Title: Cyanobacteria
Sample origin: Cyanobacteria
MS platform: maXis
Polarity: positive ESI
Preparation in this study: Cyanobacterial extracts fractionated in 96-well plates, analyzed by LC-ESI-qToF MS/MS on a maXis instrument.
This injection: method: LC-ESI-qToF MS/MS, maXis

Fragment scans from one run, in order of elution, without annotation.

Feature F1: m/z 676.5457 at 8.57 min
{351.287, 999}
{352.290, 129}
{347.256, 102}
{357.280, 89}
{512.934, 72}
{339.276, 52}
{348.272, 52}
{512.428, 51}
{385.259, 31}
{503.418, 31}
{306.228, 28}
{357.784, 27}
{349.274, 26}
{503.920, 25}
{257.181, 24}
{603.475, 24}
{367.248, 22}
{188.053, 22}

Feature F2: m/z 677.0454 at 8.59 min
{351.287, 999}
{347.257, 230}
{339.274, 174}
{352.296, 158}
{673.479, 148}
{349.261, 128}
{337.740, 124}
{357.794, 116}
{503.435, 114}
{346.775, 110}
{348.279, 106}
{319.279, 104}
{201.163, 100}
{218.154, 100}
{512.947, 100}
{675.437, 100}
{512.437, 98}
{311.106, 96}

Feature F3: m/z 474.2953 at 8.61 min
{471.367, 999}
{472.367, 568}
{351.705, 326}
{366.271, 318}
{437.271, 296}
{437.228, 254}
{451.306, 251}
{357.351, 217}
{406.315, 213}
{435.238, 213}
{139.077, 206}
{189.111, 206}
{441.487, 206}
{316.706, 195}
{426.264, 195}
{431.367, 195}
{450.262, 195}
{327.705, 191}

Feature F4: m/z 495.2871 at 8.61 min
{453.302, 999}
{356.930, 701}
{425.307, 642}
{485.358, 642}
{329.173, 630}
{299.123, 606}
{447.285, 594}
{482.180, 559}
{455.213, 547}
{301.254, 511}
{455.366, 511}
{236.994, 500}
{360.387, 487}
{464.406, 487}
{492.394, 487}
{301.071, 476}
{322.738, 476}
{385.263, 476}

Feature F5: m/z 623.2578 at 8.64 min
{550.250, 999}
{531.234, 814}
{606.284, 734}
{605.276, 610}
{485.236, 500}
{515.239, 475}
{559.231, 456}
{504.263, 450}
{551.264, 450}
{351.289, 444}
{549.261, 444}
{577.245, 444}
{222.141, 401}
{379.236, 376}
{461.214, 370}
{560.225, 364}
{311.290, 352}
{516.248, 352}

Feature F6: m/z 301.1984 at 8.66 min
{258.252, 999}
{257.251, 345}
{276.263, 284}
{240.242, 241}
{239.236, 146}
{259.253, 138}
{112.124, 91}
{275.259, 85}
{110.102, 62}
{273.132, 59}
{96.090, 55}
{124.930, 54}
{275.318, 50}
{201.101, 47}
{209.764, 45}
{237.219, 45}
{278.182, 45}
{109.101, 44}

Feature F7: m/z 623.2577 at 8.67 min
{531.245, 999}
{347.257, 839}
{351.288, 801}
{550.254, 663}
{476.210, 633}
{559.228, 602}
{606.292, 587}
{331.213, 572}
{515.240, 549}
{485.234, 534}
{549.248, 526}
{301.215, 503}
{532.250, 496}
{314.207, 488}
{220.838, 473}
{317.185, 473}
{407.213, 473}
{489.225, 465}

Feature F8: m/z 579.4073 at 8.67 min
{301.214, 999}
{302.219, 219}
{577.398, 144}
{484.868, 72}
{390.289, 59}
{576.927, 57}
{537.251, 54}
{558.786, 53}
{303.218, 52}
{471.230, 52}
{313.181, 51}
{284.206, 50}
{571.473, 50}
{321.196, 49}
{476.416, 49}
{549.005, 49}
{148.111, 48}
{182.087, 48}

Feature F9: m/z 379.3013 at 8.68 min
{313.204, 999}
{295.197, 757}
{331.216, 610}
{377.300, 259}
{296.193, 210}
{377.229, 175}
{332.216, 154}
{302.215, 143}
{199.080, 133}
{313.275, 132}
{331.279, 132}
{185.012, 130}
{109.938, 116}
{349.214, 116}
{337.251, 114}
{301.213, 113}
{237.224, 109}
{169.061, 107}

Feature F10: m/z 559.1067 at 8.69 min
{301.212, 999}
{302.220, 382}
{556.463, 175}
{557.339, 135}
{423.205, 96}
{132.913, 94}
{267.175, 88}
{190.038, 86}
{207.095, 86}
{270.247, 84}
{259.181, 83}
{290.074, 83}
{374.110, 83}
{391.225, 83}
{557.448, 78}
{200.199, 76}
{209.041, 76}
{235.132, 76}

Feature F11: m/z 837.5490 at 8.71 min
{495.298, 999}
{835.346, 884}
{467.315, 832}
{669.967, 756}
{680.232, 717}
{149.099, 704}
{580.306, 692}
{835.666, 666}
{196.091, 653}
{549.144, 653}
{659.330, 641}
{639.257, 628}
{365.264, 615}
{515.352, 602}
{561.357, 602}
{139.035, 589}
{336.238, 589}
{351.296, 589}

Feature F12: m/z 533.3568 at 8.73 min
{205.083, 999}
{413.343, 386}
{531.274, 355}
{401.260, 264}
{431.278, 261}
{414.255, 255}
{245.127, 236}
{375.285, 223}
{301.205, 217}
{531.337, 198}
{505.278, 192}
{233.119, 188}
{257.977, 188}
{283.163, 185}
{413.845, 185}
{352.339, 182}
{429.711, 182}
{179.086, 176}

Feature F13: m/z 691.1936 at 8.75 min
{655.249, 999}
{347.255, 901}
{188.052, 860}
{656.253, 819}
{619.260, 680}
{395.281, 606}
{620.266, 589}
{621.264, 573}
{689.348, 565}
{340.228, 557}
{657.246, 557}
{242.073, 532}
{579.424, 532}
{625.673, 500}
{313.257, 475}
{479.762, 475}
{514.766, 467}
{390.257, 450}

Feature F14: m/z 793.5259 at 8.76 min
{789.529, 999}
{445.818, 946}
{409.225, 928}
{261.110, 911}
{557.304, 876}
{634.501, 859}
{339.245, 841}
{459.299, 841}
{313.192, 823}
{363.716, 789}
{405.229, 789}
{506.370, 789}
{791.941, 789}
{221.172, 771}
{257.246, 771}
{373.283, 771}
{415.165, 771}
{576.271, 754}

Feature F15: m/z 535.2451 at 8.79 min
{435.252, 999}
{533.252, 750}
{507.273, 716}
{447.216, 622}
{508.272, 580}
{461.234, 515}
{506.229, 476}
{448.225, 343}
{433.203, 338}
{434.237, 335}
{461.268, 333}
{448.261, 257}
{533.459, 190}
{533.334, 175}
{420.225, 173}
{436.260, 168}
{433.242, 158}
{492.237, 146}

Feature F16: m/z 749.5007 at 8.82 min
{709.379, 999}
{711.374, 749}
{710.387, 439}
{732.349, 284}
{533.270, 245}
{579.226, 245}
{712.397, 241}
{111.126, 232}
{725.315, 228}
{639.451, 224}
{693.330, 224}
{349.162, 220}
{297.091, 215}
{307.175, 211}
{401.310, 207}
{731.940, 207}
{498.582, 198}
{506.247, 198}

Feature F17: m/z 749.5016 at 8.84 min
{709.376, 999}
{710.378, 375}
{711.388, 288}
{712.395, 269}
{157.084, 186}
{693.340, 182}
{556.134, 179}
{703.981, 179}
{279.078, 176}
{423.810, 173}
{707.259, 167}
{437.248, 163}
{499.397, 160}
{149.061, 157}
{221.047, 157}
{329.113, 157}
{336.304, 157}
{351.294, 157}

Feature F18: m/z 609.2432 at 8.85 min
{550.259, 999}
{327.229, 956}
{551.258, 289}
{328.231, 275}
{463.213, 272}
{477.227, 246}
{552.264, 208}
{435.220, 173}
{478.228, 160}
{464.220, 150}
{450.249, 148}
{536.249, 143}
{535.223, 122}
{522.256, 115}
{549.248, 110}
{405.313, 101}
{140.079, 94}
{519.279, 94}

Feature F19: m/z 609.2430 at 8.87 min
{550.257, 999}
{327.229, 644}
{551.262, 461}
{463.214, 327}
{477.226, 314}
{535.233, 156}
{478.234, 148}
{435.220, 126}
{449.230, 114}
{607.280, 109}
{328.233, 106}
{521.212, 105}
{407.222, 104}
{534.268, 102}
{550.326, 87}
{448.230, 85}
{464.217, 85}
{522.225, 82}

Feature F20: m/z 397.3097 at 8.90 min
{313.174, 999}
{365.760, 843}
{327.227, 728}
{357.227, 718}
{255.167, 676}
{326.197, 666}
{385.196, 656}
{331.185, 624}
{375.304, 624}
{315.162, 614}
{395.736, 614}
{191.971, 530}
{366.884, 530}
{376.801, 530}
{269.159, 510}
{316.163, 510}
{328.233, 510}
{333.350, 510}

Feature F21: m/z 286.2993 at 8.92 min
{284.294, 999}
{263.098, 632}
{248.253, 597}
{266.254, 493}
{224.124, 368}
{187.116, 361}
{254.145, 361}
{90.978, 354}
{241.154, 354}
{166.999, 347}
{284.118, 340}
{165.073, 333}
{240.105, 333}
{104.081, 326}
{261.155, 326}
{127.137, 319}
{158.960, 319}
{229.115, 319}

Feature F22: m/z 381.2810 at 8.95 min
{313.205, 999}
{331.220, 768}
{295.195, 420}
{309.231, 359}
{207.014, 353}
{314.863, 347}
{264.175, 341}
{272.169, 329}
{116.901, 317}
{238.740, 317}
{379.279, 311}
{95.084, 305}
{314.217, 298}
{342.240, 298}
{255.175, 292}
{378.786, 292}
{189.164, 286}
{198.995, 286}

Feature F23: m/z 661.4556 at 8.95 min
{659.225, 999}
{658.484, 589}
{233.155, 580}
{495.784, 562}
{555.247, 437}
{381.153, 428}
{608.393, 419}
{659.409, 419}
{439.215, 410}
{577.432, 410}
{659.478, 410}
{105.074, 401}
{193.946, 392}
{252.881, 392}
{313.262, 392}
{633.242, 392}
{236.103, 375}
{585.158, 375}

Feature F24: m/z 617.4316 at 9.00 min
{615.427, 999}
{336.293, 601}
{615.347, 555}
{468.339, 528}
{351.230, 509}
{269.117, 472}
{565.401, 472}
{547.369, 463}
{425.074, 444}
{585.409, 444}
{599.477, 426}
{214.122, 398}
{338.219, 398}
{203.033, 389}
{364.198, 389}
{555.299, 389}
{153.125, 361}
{469.240, 361}

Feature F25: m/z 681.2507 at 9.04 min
{679.442, 999}
{188.053, 976}
{351.130, 801}
{651.234, 732}
{678.337, 697}
{679.560, 697}
{219.102, 685}
{363.185, 651}
{598.163, 639}
{137.087, 627}
{368.037, 627}
{499.176, 627}
{172.079, 616}
{235.132, 616}
{539.782, 616}
{542.718, 616}
{567.780, 616}
{667.111, 616}

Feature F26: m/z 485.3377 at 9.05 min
{483.364, 999}
{264.935, 704}
{171.095, 636}
{279.897, 613}
{440.222, 601}
{427.766, 590}
{228.962, 579}
{336.765, 579}
{465.291, 568}
{321.210, 556}
{166.028, 533}
{105.077, 522}
{459.210, 511}
{125.108, 500}
{183.074, 500}
{316.813, 488}
{446.773, 488}
{106.964, 477}

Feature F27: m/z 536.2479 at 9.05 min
{507.274, 999}
{435.256, 862}
{533.444, 774}
{533.257, 571}
{447.232, 500}
{372.365, 450}
{105.070, 439}
{534.375, 395}
{463.278, 324}
{373.368, 307}
{533.395, 302}
{243.094, 291}
{221.089, 285}
{451.248, 285}
{133.087, 274}
{292.299, 274}
{389.235, 274}
{120.081, 269}

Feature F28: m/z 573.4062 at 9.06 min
{219.111, 999}
{571.389, 886}
{233.152, 867}
{386.304, 867}
{449.195, 867}
{363.295, 849}
{430.318, 849}
{507.244, 830}
{527.072, 830}
{147.117, 792}
{247.122, 792}
{437.295, 792}
{501.117, 792}
{225.099, 773}
{468.309, 754}
{503.374, 754}
{571.347, 754}
{245.158, 735}

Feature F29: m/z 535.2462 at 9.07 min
{533.256, 999}
{533.381, 703}
{533.445, 677}
{519.442, 516}
{309.244, 471}
{372.358, 464}
{435.256, 464}
{436.244, 451}
{447.220, 426}
{488.350, 419}
{254.286, 413}
{434.333, 387}
{507.270, 387}
{514.279, 387}
{284.317, 380}
{468.344, 374}
{421.336, 335}
{448.223, 335}

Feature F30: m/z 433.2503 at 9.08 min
{413.383, 999}
{226.948, 686}
{305.286, 607}
{158.968, 558}
{285.136, 549}
{227.948, 539}
{331.254, 539}
{351.246, 529}
{427.800, 529}
{349.287, 509}
{252.173, 500}
{320.864, 500}
{393.295, 500}
{171.117, 480}
{211.069, 480}
{229.776, 480}
{378.229, 480}
{431.393, 480}

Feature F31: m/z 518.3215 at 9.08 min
{433.268, 999}
{515.339, 857}
{515.399, 725}
{516.347, 692}
{493.274, 637}
{270.313, 626}
{465.828, 626}
{261.091, 604}
{392.214, 593}
{175.113, 582}
{486.851, 560}
{499.292, 549}
{157.069, 516}
{285.119, 516}
{464.264, 494}
{109.066, 483}
{305.150, 483}
{450.285, 483}

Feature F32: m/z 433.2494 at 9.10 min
{431.257, 999}
{413.378, 915}
{427.800, 915}
{277.140, 887}
{149.198, 858}
{261.879, 774}
{319.162, 774}
{95.084, 718}
{158.965, 718}
{161.141, 689}
{350.269, 675}
{226.959, 661}
{388.258, 648}
{135.079, 633}
{261.258, 591}
{369.222, 591}
{359.138, 577}
{307.295, 563}

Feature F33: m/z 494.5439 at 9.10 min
{371.758, 999}
{288.922, 894}
{359.278, 881}
{226.963, 762}
{201.172, 697}
{312.900, 697}
{318.793, 697}
{188.057, 684}
{211.075, 671}
{243.283, 657}
{418.164, 657}
{492.278, 657}
{150.135, 644}
{105.073, 591}
{284.085, 591}
{432.282, 591}
{433.269, 591}
{329.283, 578}

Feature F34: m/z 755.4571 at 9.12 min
{752.993, 999}
{711.385, 861}
{753.483, 625}
{712.381, 541}
{469.272, 516}
{541.302, 369}
{413.205, 361}
{751.504, 349}
{752.485, 336}
{461.357, 294}
{713.385, 294}
{611.376, 290}
{363.243, 277}
{285.234, 269}
{669.412, 269}
{335.079, 248}
{470.279, 244}
{420.225, 235}

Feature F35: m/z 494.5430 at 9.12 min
{492.383, 999}
{433.273, 502}
{105.073, 311}
{299.064, 300}
{122.098, 285}
{311.282, 269}
{435.307, 264}
{197.077, 254}
{253.093, 243}
{477.254, 243}
{243.304, 238}
{332.682, 233}
{384.205, 233}
{412.719, 233}
{454.780, 233}
{481.202, 228}
{491.314, 228}
{292.230, 223}

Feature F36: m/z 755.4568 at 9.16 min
{752.497, 999}
{711.376, 996}
{752.995, 812}
{681.417, 796}
{682.419, 566}
{753.502, 537}
{712.380, 446}
{696.341, 333}
{541.292, 323}
{301.086, 291}
{753.226, 233}
{469.278, 223}
{87.893, 204}
{454.216, 197}
{181.057, 194}
{447.299, 178}
{355.248, 175}
{655.436, 175}

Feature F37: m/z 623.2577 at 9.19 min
{550.257, 999}
{551.260, 416}
{478.230, 166}
{479.246, 165}
{521.256, 158}
{533.250, 155}
{435.225, 121}
{213.095, 104}
{535.241, 104}
{463.210, 96}
{552.262, 96}
{481.264, 92}
{450.234, 91}
{620.459, 89}
{621.528, 86}
{485.319, 85}
{477.226, 81}
{535.227, 81}

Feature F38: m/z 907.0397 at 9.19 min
{188.053, 999}
{134.097, 281}
{219.095, 197}
{905.083, 190}
{189.056, 104}
{690.986, 85}
{693.009, 81}
{687.010, 77}
{522.585, 75}
{734.480, 75}
{186.038, 74}
{758.417, 69}
{422.321, 65}
{363.940, 64}
{868.580, 62}
{316.108, 61}
{278.025, 60}
{201.058, 57}

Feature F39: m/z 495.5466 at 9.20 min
{288.927, 999}
{242.277, 554}
{432.269, 527}
{194.104, 463}
{487.285, 463}
{482.206, 454}
{289.935, 445}
{435.262, 445}
{459.307, 445}
{287.129, 427}
{478.233, 409}
{226.951, 400}
{355.255, 400}
{359.156, 400}
{140.987, 391}
{367.167, 381}
{443.338, 381}
{432.881, 372}

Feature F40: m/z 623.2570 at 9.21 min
{550.256, 999}
{551.259, 425}
{478.234, 290}
{533.252, 189}
{477.229, 186}
{463.208, 167}
{263.124, 162}
{536.240, 140}
{619.419, 114}
{479.240, 101}
{435.219, 99}
{522.607, 99}
{552.269, 99}
{479.752, 97}
{545.241, 95}
{595.259, 95}
{553.262, 88}
{564.262, 88}

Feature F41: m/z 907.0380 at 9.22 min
{188.053, 999}
{219.096, 488}
{134.097, 219}
{186.949, 104}
{424.974, 104}
{905.079, 104}
{495.574, 103}
{337.008, 94}
{404.315, 94}
{135.006, 92}
{367.193, 92}
{226.952, 89}
{275.047, 89}
{509.782, 87}
{815.382, 87}
{443.899, 86}
{158.967, 84}
{172.149, 84}

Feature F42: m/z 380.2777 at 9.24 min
{161.130, 999}
{343.262, 798}
{364.332, 712}
{105.076, 627}
{147.943, 553}
{187.146, 553}
{369.236, 553}
{123.114, 542}
{141.124, 542}
{189.133, 542}
{313.275, 542}
{203.183, 531}
{339.652, 531}
{225.750, 521}
{211.147, 500}
{371.216, 500}
{153.917, 489}
{173.140, 489}

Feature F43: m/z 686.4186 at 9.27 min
{683.969, 999}
{684.480, 973}
{158.963, 513}
{276.163, 486}
{195.067, 477}
{637.315, 477}
{157.101, 442}
{465.079, 442}
{548.929, 433}
{548.365, 424}
{408.082, 416}
{683.407, 416}
{218.119, 407}
{218.192, 407}
{372.210, 407}
{286.306, 398}
{621.279, 398}
{325.238, 389}

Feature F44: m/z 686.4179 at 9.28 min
{684.470, 999}
{683.963, 757}
{650.452, 376}
{642.729, 357}
{398.680, 345}
{437.195, 327}
{401.136, 321}
{653.221, 321}
{438.511, 315}
{307.253, 309}
{684.520, 309}
{534.546, 303}
{550.325, 303}
{683.210, 303}
{235.125, 291}
{113.131, 285}
{294.108, 285}
{671.003, 285}

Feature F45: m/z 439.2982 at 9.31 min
{288.920, 999}
{436.289, 876}
{402.762, 821}
{324.300, 766}
{420.141, 766}
{365.675, 739}
{123.130, 725}
{437.329, 670}
{136.106, 657}
{309.221, 657}
{412.276, 657}
{117.071, 643}
{406.220, 643}
{416.311, 643}
{218.028, 629}
{359.244, 629}
{437.247, 629}
{416.217, 616}

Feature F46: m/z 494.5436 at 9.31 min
{279.132, 999}
{475.388, 982}
{424.965, 966}
{469.276, 933}
{480.104, 916}
{492.989, 866}
{95.082, 833}
{241.087, 833}
{242.280, 799}
{353.844, 766}
{447.359, 766}
{243.290, 750}
{271.314, 750}
{288.923, 750}
{461.308, 750}
{413.222, 733}
{425.301, 716}
{428.220, 716}

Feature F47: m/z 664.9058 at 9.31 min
{662.971, 999}
{662.449, 937}
{661.446, 905}
{275.150, 859}
{529.301, 812}
{663.283, 812}
{620.250, 796}
{553.235, 749}
{263.125, 718}
{310.282, 718}
{663.207, 718}
{226.952, 702}
{503.147, 702}
{659.986, 702}
{207.107, 687}
{282.003, 687}
{356.898, 687}
{513.373, 687}

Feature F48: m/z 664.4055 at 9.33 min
{661.966, 999}
{662.460, 690}
{226.952, 444}
{389.774, 243}
{337.299, 222}
{144.082, 212}
{661.450, 205}
{391.269, 201}
{617.378, 191}
{283.264, 187}
{388.824, 184}
{219.126, 177}
{231.103, 177}
{528.212, 173}
{225.982, 166}
{276.154, 166}
{662.648, 166}
{232.124, 163}

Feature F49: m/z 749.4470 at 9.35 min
{709.382, 999}
{711.382, 607}
{710.382, 310}
{712.387, 220}
{509.303, 199}
{747.456, 121}
{680.935, 115}
{334.308, 105}
{185.894, 101}
{399.242, 101}
{709.503, 101}
{695.349, 98}
{398.868, 96}
{599.270, 96}
{708.931, 96}
{531.272, 92}
{326.289, 90}
{351.269, 90}

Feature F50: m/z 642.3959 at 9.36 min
{640.449, 999}
{639.953, 934}
{640.378, 500}
{514.726, 397}
{325.275, 358}
{606.893, 333}
{512.885, 327}
{231.078, 320}
{622.427, 307}
{401.145, 301}
{606.388, 301}
{192.148, 295}
{639.257, 295}
{199.127, 288}
{577.342, 288}
{415.246, 282}
{524.813, 282}
{558.245, 282}

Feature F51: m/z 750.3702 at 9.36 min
{709.381, 999}
{711.373, 945}
{710.384, 669}
{712.380, 343}
{695.370, 145}
{375.298, 133}
{703.270, 123}
{455.333, 120}
{269.108, 114}
{241.087, 110}
{158.968, 108}
{538.419, 104}
{505.340, 102}
{356.946, 100}
{386.249, 100}
{454.216, 98}
{400.243, 96}
{631.427, 96}

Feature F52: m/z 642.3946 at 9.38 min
{640.449, 999}
{639.944, 580}
{639.429, 423}
{631.913, 371}
{631.955, 312}
{263.125, 304}
{631.441, 237}
{177.113, 233}
{639.871, 225}
{640.551, 221}
{640.358, 213}
{596.348, 209}
{584.013, 205}
{188.106, 201}
{276.153, 193}
{497.354, 193}
{243.146, 190}
{291.160, 190}

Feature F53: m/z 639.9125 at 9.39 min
{333.205, 999}
{254.136, 785}
{152.080, 728}
{283.170, 700}
{288.922, 700}
{467.259, 700}
{162.067, 685}
{254.285, 685}
{505.788, 657}
{442.379, 642}
{631.436, 642}
{319.044, 614}
{526.711, 614}
{621.279, 614}
{439.341, 599}
{468.326, 585}
{498.878, 585}
{297.181, 571}

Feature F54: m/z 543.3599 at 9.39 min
{231.029, 999}
{131.086, 981}
{381.227, 927}
{524.284, 927}
{423.287, 890}
{261.152, 872}
{502.271, 872}
{504.276, 836}
{304.903, 818}
{343.227, 818}
{214.128, 800}
{432.836, 781}
{400.754, 763}
{182.154, 745}
{242.138, 745}
{381.293, 745}
{357.137, 727}
{439.271, 727}

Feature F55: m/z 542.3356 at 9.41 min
{421.272, 999}
{439.278, 969}
{279.144, 895}
{144.076, 835}
{243.152, 746}
{436.670, 746}
{275.125, 731}
{382.319, 716}
{540.339, 716}
{225.075, 701}
{330.210, 671}
{351.282, 671}
{327.170, 656}
{480.725, 656}
{519.308, 641}
{334.306, 626}
{149.103, 611}
{405.981, 611}

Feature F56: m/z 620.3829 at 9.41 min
{617.937, 999}
{158.962, 859}
{618.432, 682}
{617.419, 635}
{399.725, 588}
{226.961, 523}
{285.148, 504}
{171.116, 486}
{212.059, 467}
{426.264, 467}
{602.203, 467}
{254.136, 458}
{584.310, 458}
{609.401, 458}
{187.034, 430}
{256.259, 430}
{339.193, 402}
{227.951, 392}

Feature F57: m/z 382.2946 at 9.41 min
{343.680, 999}
{380.162, 999}
{343.256, 980}
{241.154, 941}
{357.332, 903}
{227.047, 865}
{253.197, 826}
{301.882, 826}
{241.191, 807}
{142.086, 788}
{324.223, 788}
{366.362, 788}
{380.208, 788}
{310.281, 768}
{327.244, 768}
{380.240, 768}
{375.265, 749}
{353.243, 730}

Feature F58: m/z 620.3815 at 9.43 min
{264.128, 999}
{618.447, 999}
{263.126, 918}
{617.425, 739}
{382.314, 455}
{464.166, 447}
{609.421, 406}
{613.209, 398}
{566.176, 390}
{301.209, 382}
{474.271, 382}
{226.960, 374}
{162.100, 366}
{360.319, 357}
{600.256, 357}
{334.168, 341}
{343.876, 341}
{418.692, 341}

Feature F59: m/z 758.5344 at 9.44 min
{399.250, 999}
{382.310, 343}
{400.254, 298}
{383.310, 103}
{398.282, 96}
{495.300, 75}
{384.314, 72}
{287.122, 70}
{755.488, 61}
{354.426, 57}
{613.209, 56}
{625.383, 53}
{411.159, 52}
{370.699, 50}
{486.867, 47}
{209.110, 46}
{620.909, 46}
{275.158, 45}

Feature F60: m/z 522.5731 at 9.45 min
{502.367, 999}
{503.370, 451}
{520.381, 308}
{504.377, 230}
{122.096, 108}
{270.317, 80}
{271.324, 61}
{520.581, 58}
{105.072, 56}
{350.245, 48}
{399.288, 45}
{174.134, 40}
{498.940, 38}
{377.734, 38}
{322.167, 36}
{457.071, 36}
{485.166, 36}
{339.271, 35}
